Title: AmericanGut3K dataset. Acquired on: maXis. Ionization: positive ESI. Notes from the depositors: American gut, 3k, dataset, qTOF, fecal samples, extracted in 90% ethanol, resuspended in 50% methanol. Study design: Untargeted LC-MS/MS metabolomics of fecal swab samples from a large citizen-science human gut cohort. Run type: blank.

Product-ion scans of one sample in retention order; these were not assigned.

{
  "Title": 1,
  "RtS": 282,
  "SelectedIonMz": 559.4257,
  "peak_list": [[541.3978, 100], [117.0896, 73], [233.1757, 39], [175.1306, 35], [542.3976, 31], [364.9485, 20], [118.0923, 19], [559.4287, 19], [286.1540, 18], [505.3365, 17], [349.2685, 15], [538.0167, 15], [277.9790, 15], [308.8919, 14], [252.8482, 13], [534.9991, 13], [270.9514, 12], [242.9657, 12]]
}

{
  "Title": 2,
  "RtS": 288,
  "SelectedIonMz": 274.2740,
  "peak_list": [[274.2776, 100], [102.0959, 13], [211.9957, 10], [227.0836, 9], [129.1030, 9], [112.9177, 7], [231.8951, 7], [230.9126, 7], [254.0190, 5]]
}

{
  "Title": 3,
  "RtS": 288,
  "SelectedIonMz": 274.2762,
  "peak_list": [[274.2744, 100], [139.1130, 10], [117.0673, 9], [190.9477, 6], [236.1169, 5], [261.1509, 5]]
}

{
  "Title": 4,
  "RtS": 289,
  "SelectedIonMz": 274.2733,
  "peak_list": [[274.2758, 100], [256.2709, 17], [231.0897, 12], [228.9072, 10], [229.0138, 9], [232.9518, 9], [202.8730, 7], [190.1350, 7], [217.0943, 7], [99.0783, 6], [194.8423, 6], [210.9479, 6], [102.9702, 5]]
}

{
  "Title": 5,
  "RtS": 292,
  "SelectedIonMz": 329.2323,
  "peak_list": [[329.2285, 100], [236.9883, 16], [256.8726, 12], [261.1874, 12], [151.0745, 10], [120.0900, 9], [232.9341, 9], [274.9767, 9], [286.9296, 8], [237.1902, 7], [320.7883, 6], [327.2130, 6], [327.0845, 5], [190.0744, 5]]
}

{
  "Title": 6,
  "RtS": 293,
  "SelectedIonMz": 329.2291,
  "peak_list": [[329.2325, 100], [98.9839, 22], [327.2003, 16], [159.0274, 9], [287.2873, 9], [253.9215, 9], [253.0863, 8], [165.0567, 7], [143.0827, 6], [216.0927, 6], [318.8008, 6], [229.0924, 6], [135.0814, 6], [222.9023, 6], [284.8766, 6], [145.0603, 6], [188.8748, 5], [213.0454, 5]]
}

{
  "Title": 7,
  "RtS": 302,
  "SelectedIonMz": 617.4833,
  "peak_list": [[540.0037, 100], [558.0182, 56], [117.0907, 52], [247.9331, 50], [245.9357, 50], [287.9464, 49], [393.9666, 41], [413.9758, 40], [333.9508, 32], [248.9173, 31], [175.1326, 30], [243.9407, 30], [291.2163, 29], [267.9385, 28], [309.9513, 28], [599.4487, 28], [351.9583, 28], [204.9783, 28]]
}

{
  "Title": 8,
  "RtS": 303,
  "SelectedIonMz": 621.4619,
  "peak_list": [[540.0098, 100], [477.9899, 54], [393.9704, 53], [245.9345, 52], [331.9522, 51], [287.9478, 40], [269.9402, 39], [558.0134, 38], [475.9956, 36], [247.9312, 34], [455.9878, 31], [309.9462, 31], [290.9300, 28], [415.9713, 25], [289.9463, 24], [227.9201, 24], [265.9443, 24], [243.9404, 22]]
}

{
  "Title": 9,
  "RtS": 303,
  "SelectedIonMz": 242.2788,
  "peak_list": [[128.9530, 100], [181.0806, 73]]
}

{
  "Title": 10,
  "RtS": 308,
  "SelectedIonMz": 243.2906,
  "peak_list": [[243.2903, 100], [220.0372, 60], [239.8835, 57], [189.1621, 49], [165.1640, 47], [188.9129, 47], [103.0551, 43], [202.9482, 43], [240.1921, 36]]
}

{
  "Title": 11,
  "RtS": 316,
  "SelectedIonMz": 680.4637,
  "peak_list": [[680.4614, 100], [234.1784, 15], [395.0398, 12], [618.8803, 12], [306.9005, 12], [176.8723, 11], [525.8534, 11], [639.9315, 11], [591.5276, 11], [419.7855, 9], [556.7774, 9], [516.8274, 9], [295.8903, 9], [458.0699, 9], [521.5043, 9], [292.1996, 8], [214.9101, 8], [260.9301, 8]]
}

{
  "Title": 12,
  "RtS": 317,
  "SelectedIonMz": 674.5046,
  "peak_list": [[674.5132, 100], [117.0893, 21], [657.4807, 17], [371.7273, 10], [233.1788, 10], [175.1319, 9], [291.2202, 9], [528.6568, 9], [321.0154, 8], [658.4884, 8], [349.2616, 8], [466.2975, 8], [233.1169, 8], [635.0829, 7], [241.0085, 7], [410.2128, 6], [101.0695, 6], [164.0498, 6]]
}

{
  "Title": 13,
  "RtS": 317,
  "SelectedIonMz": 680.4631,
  "peak_list": [[680.4633, 100], [313.0897, 9], [192.0345, 8], [225.9402, 8], [641.6869, 8], [166.0916, 7], [563.3122, 7], [299.1858, 7], [382.0922, 6], [587.2763, 6], [654.5529, 5], [359.2159, 5], [665.4578, 5], [250.1986, 5], [678.3339, 5], [570.9672, 5], [587.0236, 5], [204.9746, 4]]
}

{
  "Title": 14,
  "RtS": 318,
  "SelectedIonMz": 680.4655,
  "peak_list": [[680.4609, 100], [613.7057, 10], [394.9618, 9], [448.3107, 8], [118.0953, 8], [677.0708, 7], [616.5477, 7], [155.0065, 6], [422.7764, 6], [542.7255, 6], [243.0850, 6], [677.4636, 5], [204.1107, 5], [518.5911, 5], [617.0534, 5], [325.1853, 5], [558.0119, 5], [117.0920, 5]]
}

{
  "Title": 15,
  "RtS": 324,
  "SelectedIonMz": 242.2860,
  "peak_list": [[242.2840, 100], [85.1003, 16], [82.9524, 7], [159.1204, 7], [236.9389, 7], [93.0678, 5], [141.1273, 5], [199.9775, 5], [98.9743, 4]]
}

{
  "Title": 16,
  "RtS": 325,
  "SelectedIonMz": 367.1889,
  "peak_list": [[367.1884, 100], [365.1813, 14], [332.1139, 12], [101.0026, 10], [311.6662, 10], [301.1035, 8], [247.0822, 7], [117.0711, 6], [302.1321, 6], [122.9931, 6], [137.0999, 6], [232.9939, 6], [247.1493, 6], [294.9741, 6], [361.1031, 5], [85.0237, 5], [305.0854, 5], [365.1446, 5]]
}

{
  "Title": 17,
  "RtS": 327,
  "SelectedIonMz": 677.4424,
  "peak_list": [[677.4497, 100], [377.2614, 17], [423.0836, 12], [324.8741, 10], [281.8990, 10], [572.9854, 10], [374.9879, 9], [566.9667, 9], [201.0529, 9], [233.1143, 9], [284.9991, 9], [317.1112, 9], [367.1818, 9], [453.0200, 9], [674.4988, 9], [387.0190, 8], [633.7644, 8], [309.2791, 8]]
}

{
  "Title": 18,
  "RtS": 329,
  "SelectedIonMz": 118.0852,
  "peak_list": [[118.0854, 100], [100.0731, 8], [101.0612, 6]]
}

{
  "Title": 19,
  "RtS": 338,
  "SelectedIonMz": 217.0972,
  "peak_list": [[182.0457, 100], [174.9367, 97], [193.0336, 68], [146.0159, 57], [178.9843, 42]]
}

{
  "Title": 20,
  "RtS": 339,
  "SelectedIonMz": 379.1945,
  "peak_list": [[379.1905, 100], [206.0628, 10], [239.1537, 10], [180.1834, 9], [89.0619, 8], [119.0446, 7], [377.0767, 7], [234.9194, 6], [331.2200, 6], [377.1396, 5], [290.9194, 5]]
}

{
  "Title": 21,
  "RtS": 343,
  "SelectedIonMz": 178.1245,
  "peak_list": [[178.1212, 100], [119.0488, 17], [91.0507, 9], [136.9314, 9], [154.0178, 8], [143.9643, 8], [148.0249, 6]]
}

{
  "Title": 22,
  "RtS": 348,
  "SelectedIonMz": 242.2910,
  "peak_list": [[178.9732, 100], [223.1521, 94], [123.1174, 82], [85.1009, 73], [220.8783, 58], [215.0595, 51], [156.9656, 48]]
}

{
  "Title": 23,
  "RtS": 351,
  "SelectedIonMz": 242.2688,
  "peak_list": [[196.1067, 100], [197.1266, 87], [122.9975, 73], [180.9805, 73], [218.8940, 53]]
}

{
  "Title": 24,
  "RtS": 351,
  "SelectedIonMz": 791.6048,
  "peak_list": [[117.0928, 100], [668.2370, 90], [175.1351, 80], [397.9209, 80], [176.1319, 54], [308.1706, 54], [425.1313, 54], [600.9626, 53], [609.8655, 53], [254.0796, 51], [464.2187, 51], [389.2457, 39], [680.9962, 39], [702.0121, 39], [773.5453, 39], [454.2573, 36], [789.0467, 36], [191.1136, 34]]
}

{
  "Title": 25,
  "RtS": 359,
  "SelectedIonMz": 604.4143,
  "peak_list": [[604.4166, 100], [270.9890, 23], [469.1530, 20], [201.1779, 19], [576.1429, 19], [227.1893, 17], [360.8171, 17], [546.0025, 17], [601.3259, 16], [489.1989, 16], [341.3002, 15], [509.3240, 14], [509.8680, 14], [578.1794, 14], [475.1953, 13], [561.3642, 13]]
}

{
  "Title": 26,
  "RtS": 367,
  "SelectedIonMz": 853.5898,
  "peak_list": [[853.5795, 100], [357.0880, 10], [849.4898, 9], [120.0814, 8], [265.0477, 8], [504.7828, 7], [420.8056, 7], [438.5051, 7], [321.9635, 6], [544.8605, 6], [569.2932, 6], [455.2971, 6], [491.8990, 6], [697.4770, 6], [505.3365, 5], [827.0244, 5], [849.6484, 5], [475.8275, 5]]
}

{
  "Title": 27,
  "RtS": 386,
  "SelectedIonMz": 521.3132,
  "peak_list": [[521.3091, 100], [99.9859, 12], [443.1637, 11], [369.2336, 10], [327.1833, 10], [463.3531, 7], [479.7993, 7], [518.2546, 7], [124.9940, 7], [198.9407, 6], [259.1099, 6], [289.0596, 6], [209.9009, 6], [355.1939, 6], [314.7709, 5]]
}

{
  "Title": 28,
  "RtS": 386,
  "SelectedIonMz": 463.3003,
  "peak_list": [[463.3034, 100], [157.0917, 7], [206.1983, 7], [135.1165, 7], [279.1416, 7], [397.3452, 7], [267.7986, 6], [331.1972, 6], [377.1897, 6], [134.9969, 5], [258.9443, 5], [346.2393, 5], [192.0857, 5], [334.7501, 5], [378.8617, 5], [173.0006, 5], [258.8166, 5], [361.1761, 5]]
}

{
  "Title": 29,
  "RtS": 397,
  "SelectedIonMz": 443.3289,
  "peak_list": [[441.3180, 100], [436.3969, 98], [124.0832, 51], [90.9776, 49], [398.8698, 49], [440.8273, 49], [441.2186, 49], [85.0914, 45], [160.9405, 40], [344.0321, 40], [281.2067, 34], [424.1763, 34]]
}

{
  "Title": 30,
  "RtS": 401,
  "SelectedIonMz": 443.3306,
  "peak_list": [[443.3315, 100], [160.0433, 14], [213.8662, 11], [427.2589, 11], [399.0252, 9], [164.9043, 8], [441.1226, 7], [342.9513, 5], [376.8512, 5]]
}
